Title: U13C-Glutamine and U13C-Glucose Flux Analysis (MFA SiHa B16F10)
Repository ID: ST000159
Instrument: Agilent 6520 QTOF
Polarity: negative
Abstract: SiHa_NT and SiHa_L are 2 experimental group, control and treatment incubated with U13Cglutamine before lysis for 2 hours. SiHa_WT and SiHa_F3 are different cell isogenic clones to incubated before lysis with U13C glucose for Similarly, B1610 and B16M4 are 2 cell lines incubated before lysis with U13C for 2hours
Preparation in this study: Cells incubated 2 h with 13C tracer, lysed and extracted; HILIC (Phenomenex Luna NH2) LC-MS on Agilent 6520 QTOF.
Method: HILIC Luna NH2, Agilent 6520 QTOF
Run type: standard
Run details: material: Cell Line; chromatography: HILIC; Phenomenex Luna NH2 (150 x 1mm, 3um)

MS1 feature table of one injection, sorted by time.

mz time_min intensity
194.988 9.77 1.5e3
540.351 9.77 1.5e3
463.294 9.77 1.3e3
551.315 9.77 1.2e3
709.186 9.77 1.0e3
650.219 9.77 9.8e2
523.317 9.79 1.5e3
285.847 9.79 1.2e3
327.016 9.79 1.0e3
434.969 9.79 9.8e2
325.021 9.80 1.7e3
177.041 9.80 1.3e3
537.292 9.80 1.2e3
484.289 9.80 1.1e3
274.054 9.80 1.0e3
331.853 9.82 2.1e3
309.174 9.82 1.9e3
435.278 9.82 1.4e3
570.230 9.82 1.3e3
430.966 9.82 1.1e3
540.344 9.84 1.7e3
496.301 9.84 1.4e3
547.228 9.84 1.2e3
423.277 9.84 1.2e3
312.003 9.84 1.1e3
583.344 9.84 1.1e3
425.206 9.84 9.9e2
451.937 9.84 9.8e2
332.996 9.84 9.5e2
468.248 9.85 1.2e3
299.130 9.85 1.1e3
554.217 9.85 1.0e3
429.067 9.85 1.0e3
307.189 9.87 1.5e3
120.038 9.87 1.3e3
368.188 9.87 1.3e3
329.233 9.87 1.3e3
652.188 9.87 1.2e3
572.240 9.87 1.2e3
351.097 9.87 1.2e3
539.313 9.87 1.2e3
416.820 9.87 1.2e3
353.137 9.87 1.1e3
324.011 9.87 9.9e2
294.101 9.87 9.5e2
356.996 9.89 1.2e3
268.086 9.90 1.5e3
481.288 9.90 1.4e3
254.023 9.90 1.2e3
280.985 9.90 1.1e3
509.318 9.92 1.4e3
411.227 9.92 1.3e3
258.927 9.92 1.2e3
467.302 9.94 1.6e3
364.825 9.94 1.1e3
311.169 9.95 1.9e3
291.103 9.95 1.4e3
421.229 9.95 1.3e3
447.276 9.95 1.2e3
311.218 9.95 1.2e3
385.211 9.95 1.2e3
338.839 9.95 9.5e2
429.212 9.97 1.8e3
342.171 9.97 1.4e3
272.087 9.97 1.0e3
555.205 9.97 9.9e2
321.207 9.99 1.4e3
389.983 9.99 1.3e3
220.063 9.99 1.0e3
484.294 9.99 9.8e2
486.255 9.99 9.7e2
330.016 10.00 1.3e3
337.201 10.00 1.1e3
335.060 10.00 1.1e3
284.266 10.00 9.9e2
258.077 10.00 9.8e2
408.278 10.02 1.5e3
508.813 10.02 1.2e3
624.206 10.02 1.1e3
355.038 10.02 9.9e2
632.205 10.02 9.8e2
339.191 10.04 1.7e3
351.220 10.04 1.6e3
335.905 10.04 1.4e3
338.842 10.04 1.1e3
373.867 10.05 1.7e3
346.017 10.05 1.7e3
439.117 10.05 1.4e3
276.883 10.05 1.3e3
488.286 10.05 1.1e3
585.338 10.05 1.1e3
855.982 10.05 9.4e2
806.998 10.07 1.7e3
425.285 10.07 1.6e3
493.312 10.07 1.4e3
286.912 10.07 1.2e3
588.261 10.07 1.2e3
409.834 10.07 9.9e2
433.292 10.09 1.3e3
423.793 10.09 1.3e3
208.934 10.09 9.7e2
554.215 10.09 9.6e2
347.012 10.10 1.0e3
327.018 10.10 9.9e2
551.312 10.10 9.7e2
550.243 10.10 9.7e2
309.176 10.12 1.9e3
307.187 10.12 1.5e3
244.986 10.12 1.2e3
587.244 10.12 1.0e3
423.275 10.14 1.3e3
353.136 10.14 1.1e3
499.304 10.15 1.9e3
297.153 10.17 2.1e3
307.193 10.17 1.7e3
314.987 10.17 1.6e3
450.316 10.17 1.3e3
289.065 10.17 1.1e3
233.062 10.17 1.0e3
425.199 10.17 9.5e2
398.865 10.17 9.4e2
709.184 10.17 9.3e2
495.317 10.19 2.1e3
467.293 10.19 1.6e3
331.850 10.19 1.3e3
194.056 10.19 9.5e2
373.871 10.20 1.9e3
249.037 10.20 1.2e3
258.074 10.20 1.2e3
296.164 10.20 1.0e3
335.065 10.20 1.0e3
540.349 10.22 1.9e3
581.356 10.22 1.2e3
512.300 10.22 1.1e3
524.319 10.22 1.0e3
526.320 10.22 1.0e3
565.319 10.24 1.1e3
177.043 10.24 1.0e3
331.247 10.24 9.6e2
334.143 10.24 9.4e2
473.295 10.25 2.0e3
587.232 10.25 1.1e3
373.047 10.25 1.1e3
384.845 10.25 9.7e2
631.211 10.25 9.6e2
339.195 10.27 1.9e3
501.773 10.27 1.4e3
539.309 10.27 1.2e3
467.306 10.27 1.2e3
349.205 10.27 1.1e3
434.972 10.27 9.4e2
379.259 10.29 1.3e3
606.191 10.29 9.5e2
527.297 10.29 9.5e2
470.259 10.30 1.4e3
279.161 10.30 1.3e3
547.224 10.30 1.3e3
451.934 10.30 1.2e3
482.276 10.30 1.0e3
483.301 10.32 2.4e3
397.871 10.32 1.3e3
385.211 10.32 1.3e3
525.300 10.32 1.3e3
496.289 10.32 1.2e3
463.283 10.32 1.2e3
312.002 10.32 1.1e3
523.320 10.34 1.5e3
338.895 10.34 1.5e3
493.313 10.34 1.2e3
439.121 10.35 1.6e3
331.853 10.35 1.5e3
405.981 10.35 1.2e3
430.968 10.35 1.0e3
335.067 10.35 1.0e3
258.926 10.37 1.6e3
299.132 10.37 1.1e3
574.209 10.37 9.9e2
304.067 10.37 9.8e2
227.896 10.39 1.5e3
368.190 10.39 1.5e3
307.189 10.39 1.4e3
493.302 10.39 1.2e3
712.150 10.39 1.1e3
313.992 10.40 2.3e3
322.868 10.40 1.8e3
321.206 10.40 1.4e3
1016.001 10.40 1.3e3
691.977 10.40 1.1e3
382.164 10.40 1.0e3
331.252 10.40 9.9e2
550.249 10.40 9.4e2
547.230 10.42 1.2e3
311.997 10.42 1.2e3
303.858 10.42 1.1e3
468.249 10.42 1.0e3
429.212 10.44 1.6e3
683.174 10.44 1.6e3
481.295 10.44 1.4e3
509.308 10.44 1.3e3
508.818 10.44 1.1e3
